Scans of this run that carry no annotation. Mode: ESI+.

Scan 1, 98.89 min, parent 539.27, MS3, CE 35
ions = [(187.1514, 10), (188.1301, 6), (336.2498, 8), (337.2180, 15), (363.2579, 3), (389.5587, 3), (398.2482, 4), (425.1597, 8), (426.1855, 28), (436.3373, 6), (453.1131, 22), (454.1376, 100), (495.4331, 3), (511.1840, 48), (521.2155, 4)]

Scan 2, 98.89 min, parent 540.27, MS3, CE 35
ions = [(188.1544, 6), (336.2502, 10), (337.2281, 9), (338.2863, 11), (398.3493, 4), (399.3906, 4), (409.2668, 5), (425.1542, 10), (426.1893, 18), (427.2402, 21), (436.7314, 4), (437.4293, 4), (453.4311, 10), (454.2039, 37), (455.2971, 100), (457.4970, 5), (511.2699, 19), (512.3472, 42)]

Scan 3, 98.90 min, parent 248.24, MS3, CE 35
ions = [(85.0503, 7), (86.0517, 100), (111.9597, 72), (134.9294, 21), (144.9215, 96), (162.9592, 50), (165.2521, 43), (168.0735, 31)]

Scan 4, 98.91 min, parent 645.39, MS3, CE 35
ions = [(299.1744, 7), (334.2291, 100), (360.3854, 7), (361.4626, 3), (483.5422, 4), (510.1017, 3), (532.7230, 7), (560.4811, 4)]

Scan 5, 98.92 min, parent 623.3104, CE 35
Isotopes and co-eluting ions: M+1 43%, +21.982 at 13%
ions = [(390.2177, 3), (453.1712, 9), (454.1525, 5), (538.2709, 100), (539.2607, 52)]

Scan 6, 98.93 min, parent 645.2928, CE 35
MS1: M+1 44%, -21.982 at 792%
ions = [(334.2419, 100), (335.0301, 4), (398.0446, 6), (465.0763, 3), (509.4540, 5), (627.3367, 4)]

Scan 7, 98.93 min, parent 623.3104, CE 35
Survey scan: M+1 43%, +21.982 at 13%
ions = [(453.3046, 5), (454.2044, 9), (511.3488, 4), (538.2604, 19), (539.2579, 100), (540.2485, 37)]

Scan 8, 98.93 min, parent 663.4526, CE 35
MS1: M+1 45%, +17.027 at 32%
ions = [(495.4077, 5), (551.3266, 52), (607.3465, 100)]

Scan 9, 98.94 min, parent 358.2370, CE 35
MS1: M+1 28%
ions = [(135.0588, 70), (147.0929, 12), (156.9162, 5), (160.9089, 9), (176.9615, 14), (182.0663, 9), (197.0508, 3), (230.2610, 4), (236.2657, 100), (237.1776, 8), (255.2946, 10), (257.2447, 4), (260.1592, 4), (273.1563, 3), (287.2897, 33), (315.2501, 5), (328.3641, 80), (336.3802, 6)]

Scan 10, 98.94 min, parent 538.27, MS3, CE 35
ions = [(187.0756, 16), (305.2263, 4), (331.2192, 3), (336.2112, 18), (362.2115, 3), (397.2474, 8), (407.2612, 4), (425.2357, 31), (435.2934, 9), (453.1324, 100), (510.3691, 47)]

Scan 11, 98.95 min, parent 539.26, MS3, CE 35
ions = [(187.1035, 10), (188.1305, 7), (331.0499, 4), (336.1934, 8), (337.2536, 13), (363.2310, 3), (389.1814, 5), (398.2568, 6), (407.1335, 6), (408.2445, 4), (425.1634, 18), (426.2828, 33), (435.5291, 8), (436.2841, 13), (453.1360, 57), (454.2138, 100), (510.2935, 22), (511.3665, 63)]

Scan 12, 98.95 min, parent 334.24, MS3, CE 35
ions = [(92.7139, 100), (319.6396, 74)]

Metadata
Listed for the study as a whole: food metagenome, blank sample
Acquired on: LTQ-FT (Thermo Fisher Scientific)
Sample: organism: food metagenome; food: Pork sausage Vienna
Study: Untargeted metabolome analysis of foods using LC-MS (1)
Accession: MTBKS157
